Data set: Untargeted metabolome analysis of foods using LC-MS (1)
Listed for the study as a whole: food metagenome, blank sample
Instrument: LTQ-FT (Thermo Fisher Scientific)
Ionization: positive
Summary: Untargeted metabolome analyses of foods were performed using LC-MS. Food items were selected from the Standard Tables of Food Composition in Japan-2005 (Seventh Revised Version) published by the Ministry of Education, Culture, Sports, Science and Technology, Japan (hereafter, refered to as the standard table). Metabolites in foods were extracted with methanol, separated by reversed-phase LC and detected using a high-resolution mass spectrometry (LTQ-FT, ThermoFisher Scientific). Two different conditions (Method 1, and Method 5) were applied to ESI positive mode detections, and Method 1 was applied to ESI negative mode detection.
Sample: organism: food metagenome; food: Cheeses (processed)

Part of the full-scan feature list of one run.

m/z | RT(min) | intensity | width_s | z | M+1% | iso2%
318.202 | 25.67 | 5.9e4 | 17 | - | - | -
343.160 | 25.67 | 5.7e4 | 21 | - | - | -
423.221 | 25.67 | 3.7e4 | 21 | - | - | -
212.115 | 25.67 | 3.6e4 | 17 | - | - | -
445.227 | 25.67 | 3.1e4 | 47 | - | - | -
328.182 | 25.74 | 1.7e5 | 25 | - | - | -
437.240 | 25.74 | 9.7e4 | 21 | 3 | 86 | -
403.227 | 25.74 | 9.0e4 | 34 | - | - | -
402.978 | 25.74 | 6.6e4 | 34 | 2 | 53 | -
804.948 | 25.74 | 3.5e4 | 42 | - | - | -
655.856 | 25.74 | 3.1e4 | 21 | - | - | -
382.186 | 25.81 | 8.6e4 | 26 | 2 | 31 | -
536.969 | 25.81 | 8.0e4 | 38 | 3 | 96 | -
763.367 | 25.81 | 5.4e4 | 30 | - | - | -
539.786 | 25.81 | 5.4e4 | 21 | 2 | 67 | -
404.856 | 25.81 | 4.8e4 | 17 | - | - | -
677.020 | 25.81 | 4.3e4 | 21 | - | - | -
959.673 | 25.81 | 4.3e4 | 59 | - | - | -
570.732 | 25.81 | 3.4e4 | 134 | - | - | -
246.144 | 25.81 | 2.7e4 | 43 | - | - | -
412.696 | 25.81 | 2.2e4 | 47 | - | - | -
916.508 | 25.88 | 8.2e5 | 17 | 1 | 50 | -
319.850 | 25.88 | 3.5e5 | 21 | 3 | 58 | -
571.806 | 25.88 | 1.5e5 | 17 | 2 | 72 | -
622.328 | 25.88 | 1.3e5 | 17 | - | - | -
606.279 | 25.88 | 8.7e4 | 21 | 2 | 56 | -
858.363 | 25.88 | 6.2e4 | 21 | - | - | -
227.102 | 25.88 | 4.2e4 | 36 | - | - | -
360.527 | 25.88 | 2.7e4 | 17 | - | - | -
486.252 | 25.88 | 2.4e4 | 21 | - | - | -
674.333 | 25.95 | 2.0e5 | 21 | 1 | 27 | 10
659.339 | 25.95 | 1.4e5 | 35 | 1 | 32 | -
328.150 | 25.95 | 6.8e4 | 17 | - | - | -
736.315 | 25.95 | 4.8e4 | 20 | 1 | 38 | -
340.546 | 26.02 | 2.7e5 | 17 | 3 | 68 | -
489.229 | 26.02 | 2.2e5 | 88 | 1 | 22 | -
510.316 | 26.02 | 1.2e5 | 16 | 2 | 63 | -
415.238 | 26.02 | 2.5e4 | 60 | - | - | -
390.186 | 26.09 | 5.3e5 | 24 | 1 | 18 | -
525.282 | 26.09 | 1.7e5 | 16 | 2 | 60 | -
